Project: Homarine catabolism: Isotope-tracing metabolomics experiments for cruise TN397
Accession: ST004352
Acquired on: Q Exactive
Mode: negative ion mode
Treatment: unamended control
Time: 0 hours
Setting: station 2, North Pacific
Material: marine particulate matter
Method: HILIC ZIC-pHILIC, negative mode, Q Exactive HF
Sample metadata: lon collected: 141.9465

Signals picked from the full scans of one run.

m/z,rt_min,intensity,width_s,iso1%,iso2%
218.8960,8.26,1.0e5,17,-,-
135.0302,8.26,1.0e5,32,-,-
214.0811,8.26,9.4e4,9,-,-
173.0924,8.26,7.7e4,10,-,-
165.0774,8.26,6.6e4,16,-,-
100.0029,8.26,5.6e4,8,-,-
305.6797,8.26,5.4e4,9,-,-
117.0190,8.26,4.9e4,7,-,-
156.9969,8.27,1.5e5,9,-,-
79.9562,8.27,5.8e4,8,-,-
202.0731,8.29,8.6e4,14,-,-
226.9104,8.29,5.0e4,13,-,-
152.9950,8.30,2.1e5,12,-,-
96.9837,8.30,1.2e5,56,-,-
88.0029,8.30,9.1e4,83,-,-
292.0050,8.30,7.7e4,29,-,-
77.9684,8.30,6.5e4,16,-,-
253.8836,8.32,6.4e4,25,-,-
87.0188,8.34,7.4e4,17,-,-
242.1039,8.34,5.1e4,17,-,-
136.0507,8.35,4.0e5,58,-,-
66.0085,8.35,3.6e5,19,-,-
124.0505,8.35,2.6e5,5,-,-
94.0399,8.35,1.0e5,16,-,-
173.0461,8.35,8.7e4,34,-,-
184.0622,8.35,7.8e4,21,-,-
84.0272,8.35,6.4e4,6,-,-
124.0265,8.35,5.6e4,9,-,-
123.0189,8.35,4.8e4,13,-,-
76.0028,8.37,8.8e4,24,-,-
133.0591,8.37,7.1e4,46,-,-
138.0300,8.37,7.1e4,7,-,-
79.0290,8.37,6.9e4,26,-,-
110.0237,8.37,5.9e4,11,-,-
78.9657,8.37,5.3e4,53,-,-
332.8597,8.38,9.9e4,28,-,-
101.0345,8.38,6.1e4,17,-,-
121.0509,8.40,4.3e5,15,-,-
96.0080,8.40,9.5e4,17,-,-
146.0351,8.40,8.2e4,22,-,-
188.0933,8.41,7.6e4,7,-,-
92.0324,8.41,6.8e4,17,-,-
129.0547,8.41,5.1e4,44,-,-
84.0079,8.43,2.1e5,185,-,-
61.0361,8.43,1.0e5,38,-,-
154.0865,8.43,5.4e4,26,-,-
358.8734,8.44,4.8e4,11,-,-
204.0886,8.44,4.8e4,6,-,-
111.0553,8.46,2.5e5,39,-,-
95.0239,8.46,2.5e5,9,-,-
124.0506,8.47,2.2e5,12,-,-
305.6792,8.47,5.4e4,7,-,-
330.8618,8.49,8.4e4,29,-,-
110.0430,8.49,8.0e4,36,-,-
84.0272,8.49,6.3e4,19,-,-
115.0503,8.49,5.2e4,11,-,-
188.0573,8.49,4.7e4,10,-,-
61.0007,8.53,4.8e5,27,-,-
213.0877,8.53,5.6e4,6,-,-
138.0663,8.55,1.7e5,25,-,-
164.0822,8.55,5.3e4,16,-,-
201.0777,8.56,6.0e4,18,-,-
139.0504,8.56,5.7e4,19,-,-
146.0544,8.56,5.3e4,6,-,-
136.0395,8.58,1.2e5,12,-,-
471.9436,8.58,7.1e4,14,-,-
115.0754,8.61,2.6e5,57,-,-
172.9573,8.61,2.4e5,15,-,-
74.9926,8.61,1.4e5,30,-,-
105.0182,8.61,7.9e4,20,-,-
117.0910,8.61,6.3e4,38,-,-
91.0389,8.61,5.1e4,36,-,-
158.0716,8.61,4.4e4,17,-,-
124.0505,8.63,1.9e5,4,-,-
90.9702,8.63,1.8e5,52,-,-
72.0079,8.63,9.2e4,11,-,-
165.0186,8.63,7.4e4,27,-,-
157.0113,8.63,5.3e4,34,-,-
235.1212,8.63,4.8e4,7,-,-
154.9466,8.64,7.5e4,12,-,-
61.0367,8.64,6.1e4,12,-,-
228.0697,8.64,5.2e4,15,-,-
150.0300,8.69,4.7e4,9,-,-
200.0937,8.73,7.0e4,25,-,-
77.9685,8.73,6.9e4,18,-,-
73.0157,8.73,6.6e4,36,-,-
61.0271,8.75,8.7e4,18,-,-
92.0324,8.75,8.1e4,14,-,-
188.0572,8.75,5.3e4,14,-,-
122.0349,8.76,2.7e5,39,-,-
95.0240,8.76,2.3e5,59,-,-
165.0775,8.76,7.1e4,6,-,-
151.0616,8.76,6.6e4,19,-,-
158.0464,8.76,5.4e4,12,-,-
110.0237,8.76,5.0e4,16,-,-
142.0401,8.76,4.4e4,5,-,-
124.0506,8.78,2.8e5,25,-,-
180.0521,8.78,2.6e5,13,-,-
183.0670,8.78,6.2e4,24,-,-
148.0620,8.78,4.9e4,47,-,-
112.0393,8.78,4.2e4,42,-,-
61.0175,8.79,5.5e5,4,-,-
242.0782,8.79,6.8e4,11,-,-
300.0091,8.81,5.2e4,14,-,-
82.9598,8.81,4.5e4,25,-,-
201.0776,8.82,5.8e4,15,-,-
183.9510,8.82,4.6e4,9,-,-
178.0364,8.84,1.4e5,11,-,-
79.9562,8.84,4.5e4,29,-,-
101.0233,8.86,1.1e5,21,-,-
156.0559,8.89,5.7e4,16,-,-
201.1128,8.90,9.1e4,15,-,-
167.8360,8.92,6.4e4,23,-,-
79.0289,8.93,4.6e4,12,-,-
135.8938,8.95,8.5e4,33,-,-
147.0295,8.95,4.6e4,23,-,-
187.0971,8.96,1.5e5,22,-,-
160.0972,8.96,7.2e4,13,-,-
134.8937,8.98,5.7e5,64,-,-
169.8333,8.98,7.6e4,28,-,-
152.0015,8.99,6.4e4,41,-,-
126.0299,8.99,4.4e4,28,-,-
133.0146,8.99,4.4e4,8,-,-
256.0595,9.01,8.7e4,30,-,-
61.0043,9.01,7.7e4,19,-,-
123.0189,9.01,5.5e4,45,-,-
150.0413,9.02,5.1e5,12,-,-
172.0277,9.02,8.5e4,14,-,-
140.0456,9.02,8.3e4,15,-,-
80.0242,9.02,7.3e4,12,-,-
186.0182,9.02,7.1e4,12,-,-
138.0299,9.02,6.5e4,15,-,-
123.0666,9.02,5.9e4,32,-,-
201.0776,9.02,5.3e4,13,-,-
195.0438,9.02,4.9e4,7,-,-
94.0035,9.02,4.3e4,12,-,-
191.0567,9.02,4.3e4,6,-,-
107.0433,9.04,3.3e5,48,-,-
175.0613,9.04,1.8e5,24,-,-
158.0463,9.04,6.5e4,14,-,-
174.0777,9.04,6.2e4,21,-,-
119.0604,9.04,5.3e4,12,-,-
179.0567,9.04,4.3e4,20,-,-
270.1117,9.06,6.7e4,14,-,-
115.0291,9.06,5.2e4,13,-,-
92.9269,9.07,3.9e5,13,-,-
136.8906,9.07,2.0e5,63,-,-
74.9607,9.07,5.7e4,50,-,-
244.0827,9.09,4.8e5,22,15,-
132.9533,9.09,1.7e5,21,-,-
142.0401,9.09,5.2e4,14,-,-
130.9563,9.10,3.8e5,24,-,-
156.0044,9.10,9.8e4,45,-,-
166.0615,9.10,5.4e4,15,-,-
95.0603,9.10,4.6e4,13,-,-
110.0237,9.10,4.5e4,60,-,-
61.0016,9.12,1.6e5,5,-,-
61.0361,9.12,8.2e4,10,-,-
138.8744,9.12,6.7e4,30,-,-
170.9962,9.13,7.7e4,27,-,-
93.0446,9.13,6.9e4,14,-,-
132.8669,9.13,6.8e4,73,-,-
288.9091,9.13,5.2e4,51,-,-
210.9313,9.15,4.4e5,30,-,-
130.0400,9.15,3.6e5,40,-,-
258.0986,9.15,9.0e4,8,-,-
423.1513,9.15,5.9e4,10,-,-
242.1039,9.15,5.1e4,30,-,-
290.0730,9.15,4.8e4,10,-,-
154.9465,9.15,4.5e4,24,-,-
94.0400,9.15,4.4e4,34,-,-
167.0125,9.16,1.4e5,35,-,-
286.9121,9.16,1.3e5,36,-,-
157.9074,9.16,1.2e5,17,-,-
209.9338,9.16,9.9e4,19,-,-
136.8765,9.16,6.1e4,42,-,-
185.0217,9.16,5.4e4,53,-,-
92.0324,9.16,4.3e4,52,-,-
155.9103,9.18,1.4e5,19,-,-
291.0668,9.18,1.3e5,11,-,-
312.9087,9.18,8.3e4,15,-,-
96.9207,9.18,7.7e4,12,-,-
258.9211,9.18,5.8e4,20,-,-
61.0175,9.19,3.9e5,4,-,-
253.0930,9.19,4.8e4,13,-,-
134.8642,9.19,4.4e4,63,-,-
330.9191,9.21,1.3e5,19,-,-
213.0734,9.21,5.9e4,6,-,-
289.0698,9.22,3.2e5,12,-,-
76.9688,9.24,4.3e5,34,-,-
61.0270,9.24,6.7e4,28,-,-
98.0348,9.24,6.6e4,37,-,-
61.0368,9.24,6.5e4,24,-,-
94.9239,9.26,3.6e5,25,-,-
196.0646,9.26,1.7e5,82,-,-
412.1478,9.26,1.7e5,10,-,-
156.9970,9.26,1.3e5,51,-,-
216.0888,9.27,7.1e4,9,-,-
128.8911,9.29,2.8e5,76,-,-
128.9982,9.29,4.4e4,20,-,-
259.1302,9.30,5.5e4,23,-,-
92.9269,9.32,5.4e5,21,-,-
121.0509,9.32,3.7e5,46,-,-
248.0535,9.32,2.5e5,108,-,-
154.0171,9.32,2.1e5,33,-,-
257.9391,9.32,1.8e5,20,-,-
99.0188,9.32,1.3e5,12,-,-
162.0767,9.32,9.2e4,15,-,-
204.0884,9.32,6.0e4,18,-,-
332.9164,9.32,6.0e4,18,-,-
259.9361,9.32,6.0e4,10,-,-
188.0926,9.32,5.8e4,13,-,-
191.0932,9.32,5.2e4,8,-,-
146.0544,9.32,4.7e4,30,-,-
210.0783,9.32,4.3e4,10,-,-
156.0559,9.32,4.3e4,65,-,-
94.9239,9.33,3.8e5,4,-,-
84.0079,9.33,1.3e5,39,-,-
72.0079,9.36,4.6e4,6,-,-
195.0438,9.36,4.4e4,15,-,-
157.0113,9.38,4.2e4,17,-,-
61.0174,9.39,2.8e5,13,-,-
61.9981,9.39,7.9e4,27,-,-
214.0810,9.39,5.6e4,18,-,-
61.0166,9.41,4.6e5,7,-,-
122.0349,9.41,2.3e5,49,-,-
96.9208,9.41,8.1e4,12,-,-
213.0891,9.41,4.9e4,25,-,-
94.9239,9.42,3.8e5,30,-,-
72.9419,9.47,5.4e5,16,-,-
157.0054,9.49,4.3e4,14,-,-
247.0607,9.50,6.2e4,77,-,-
132.0557,9.52,4.9e5,12,-,-
92.9269,9.53,5.1e5,6,-,-
152.9950,9.56,2.7e5,11,-,-
114.0550,9.58,1.1e5,12,-,-
232.9246,9.58,6.4e4,18,-,-
99.0188,9.59,1.4e5,22,-,-
195.0438,9.59,5.0e4,14,-,-
150.0300,9.59,4.3e4,44,-,-
91.0290,9.64,4.3e5,7,-,-
180.0660,9.68,4.7e4,15,-,-
282.0844,9.70,4.9e4,11,-,-
93.0440,9.73,1.2e5,11,-,-
318.0610,9.73,5.8e4,12,-,-
61.0359,9.76,5.2e4,18,-,-
187.0970,9.78,3.7e5,11,10,-
61.0014,9.79,1.4e5,10,-,-
61.0269,9.79,5.0e4,18,-,-
91.0290,9.85,4.0e5,10,-,-
96.9210,9.85,8.7e4,26,-,-
213.0889,9.85,6.4e4,11,-,-
414.1631,9.92,1.7e5,16,-,-
452.1371,9.93,1.0e5,15,-,-
131.0007,9.93,4.8e4,53,-,-
109.0396,9.95,5.2e5,15,-,-
132.0557,9.95,4.7e5,13,-,-
91.0290,9.95,4.0e5,8,-,-
450.1400,9.95,2.8e5,17,-,-
172.0276,9.95,1.5e5,6,-,-
99.0188,9.95,1.3e5,23,-,-
80.0242,9.95,1.2e5,6,-,-
412.1478,9.95,1.1e5,15,-,-
186.0434,9.95,6.6e4,18,-,-
94.0035,9.95,6.6e4,7,-,-
116.0010,9.95,5.6e4,11,-,-
160.0275,9.95,5.0e4,6,-,-
87.9714,9.96,3.5e5,18,-,-
92.9269,9.98,5.4e5,41,-,-
105.0182,9.98,1.4e5,11,-,-
143.0452,9.98,6.6e4,11,-,-
250.0488,9.98,6.4e4,53,-,-
149.0447,9.99,1.4e5,10,-,-
451.1433,9.99,5.4e4,15,-,-
155.0107,10.04,1.2e5,11,-,-
204.0373,10.07,6.0e4,11,-,-
91.0290,10.08,3.2e5,23,-,-
289.0698,10.08,2.0e5,13,13,36
61.0008,10.08,1.5e5,8,-,-
112.9982,10.08,1.4e5,121,-,-
202.0403,10.10,9.3e4,12,-,-
166.0634,10.11,1.0e5,10,-,-
87.9714,10.13,4.7e5,9,-,-
61.0165,10.13,3.4e5,6,-,-
167.0125,10.13,2.3e5,25,-,-
97.0182,10.13,5.5e4,7,-,-
465.9848,10.13,4.3e4,36,-,-
99.0187,10.15,9.1e4,6,-,-
96.9182,10.15,7.0e4,8,-,-
215.0326,10.15,5.6e4,12,-,-
61.0174,10.16,1.9e5,9,-,-
187.0609,10.16,1.0e5,12,-,-
123.9482,10.24,1.4e5,26,-,-
94.9239,10.27,4.0e5,28,-,-
99.0187,10.33,1.0e5,5,-,-
122.0349,10.34,1.6e5,24,-,-
123.9482,10.36,1.7e5,7,-,-
327.1201,10.36,9.7e4,10,-,-
245.1143,10.36,4.5e4,11,-,-
382.4863,10.38,5.8e4,30,-,-
99.0188,10.39,7.6e4,4,-,-
694.0021,10.39,4.9e4,19,-,-
622.9975,10.39,4.3e4,10,-,-
61.0010,10.42,1.1e5,6,-,-
167.0203,10.44,1.9e5,11,-,-
191.0557,10.45,9.0e4,13,-,-
837.0068,10.45,4.7e4,14,-,-
99.0188,10.47,6.3e4,5,-,-
123.9483,10.50,2.1e5,8,-,-
173.0813,10.50,1.8e5,9,-,-
246.9823,10.51,1.4e5,28,-,-
127.0503,10.51,8.3e4,13,-,-
270.1116,10.51,5.1e4,13,-,-
91.9656,10.53,1.2e5,31,-,-
197.9727,10.54,4.0e5,31,-,-
160.0607,10.54,1.7e5,9,-,-
61.0166,10.54,1.5e5,11,-,-
356.9831,10.56,1.5e5,24,-,-
517.9896,10.56,6.4e4,11,-,-
408.9879,10.56,5.8e4,16,-,-
332.4788,10.56,5.5e4,9,-,-
106.9216,10.57,1.8e5,33,-,-
355.9845,10.57,1.2e5,12,-,-
357.9816,10.57,9.6e4,13,-,-
489.4913,10.57,6.4e4,21,-,-
411.9834,10.57,6.3e4,23,-,-
383.4849,10.57,5.3e4,18,-,-
543.4930,10.57,4.5e4,16,-,-
500.3217,10.57,4.4e4,5,-,-
303.9798,10.59,1.9e5,22,-,-
328.4844,10.59,1.3e5,22,-,-
407.9894,10.59,8.9e4,21,-,-
695.3339,10.59,7.0e4,4,-,-
437.4865,10.59,6.4e4,8,-,-
358.9802,10.59,6.2e4,21,-,-
461.9913,10.59,6.0e4,12,-,-
623.9973,10.59,5.9e4,7,-,-
252.9735,10.59,5.2e4,28,-,-
89.9685,10.61,5.6e5,36,-,-
144.9690,10.61,3.3e5,32,-,-
125.9453,10.61,2.4e5,24,-,-
250.9764,10.61,1.6e5,36,-,-
354.9861,10.61,1.5e5,27,-,-
329.4830,10.61,1.4e5,19,-,-
305.9770,10.61,9.8e4,23,-,-
127.9424,10.61,9.1e4,26,-,-
199.9698,10.61,8.9e4,34,-,-
515.9927,10.61,8.1e4,21,55,-
203.0557,10.61,7.6e4,10,-,-
110.9158,10.61,7.3e4,27,-,-
327.4860,10.61,7.0e4,28,-,-
436.4877,10.61,5.3e4,7,-,-
621.9989,10.61,5.1e4,18,-,-
381.4878,10.61,4.7e4,16,-,-
301.9828,10.62,2.5e5,30,-,-
462.9898,10.62,1.6e5,28,43,83
108.9187,10.62,1.6e5,37,-,-
330.4814,10.62,1.2e5,26,-,-
460.9927,10.62,1.1e5,28,-,-
299.9858,10.62,1.0e5,24,-,-
345.1308,10.62,9.0e4,9,-,-
331.4802,10.62,7.3e4,28,-,-
596.4959,10.62,5.8e4,7,-,-
624.9945,10.62,5.5e4,8,-,-
597.4946,10.62,5.2e4,21,-,-
490.4900,10.62,5.0e4,23,-,-
277.0931,10.64,1.5e5,18,-,-
409.9862,10.64,1.1e5,22,-,-
491.4884,10.64,6.1e4,11,-,-
466.9837,10.64,5.3e4,32,-,-
838.0060,10.64,5.3e4,8,-,-
595.4973,10.64,4.9e4,11,-,-
488.4931,10.64,4.8e4,11,-,-
513.9962,10.64,4.4e4,7,-,-
144.8688,10.65,1.1e5,54,-,-
179.0556,10.67,9.0e4,12,-,-
110.9249,10.68,1.8e5,44,-,-
112.9221,10.68,1.7e5,22,-,-
128.8996,10.72,5.6e4,43,-,-
92.9269,10.73,5.4e5,32,-,-
94.9239,10.73,4.3e5,25,-,-
99.0188,10.73,1.2e5,16,-,-
126.9025,10.73,9.5e4,14,-,-
100.9699,10.73,5.9e4,56,-,-
132.8854,10.75,3.6e5,8,-,-
61.0006,10.75,3.2e5,5,-,-
174.0765,10.75,3.2e5,9,10,-
118.0499,10.75,3.0e5,8,-,-
146.8659,10.75,1.2e5,45,-,-
259.9362,10.75,5.1e4,15,-,-
157.9074,10.76,2.2e5,4,-,-
286.9122,10.76,1.5e5,24,-,-
108.9364,10.76,7.7e4,6,-,-
159.9833,10.76,4.6e4,4,-,-
97.0185,10.76,4.3e4,8,-,-
134.8937,10.78,4.5e5,10,-,-
155.9103,10.78,3.4e5,4,-,-
305.0881,10.78,2.3e5,7,-,-
136.8907,10.78,1.6e5,9,-,-
181.9655,10.78,1.5e5,5,-,-
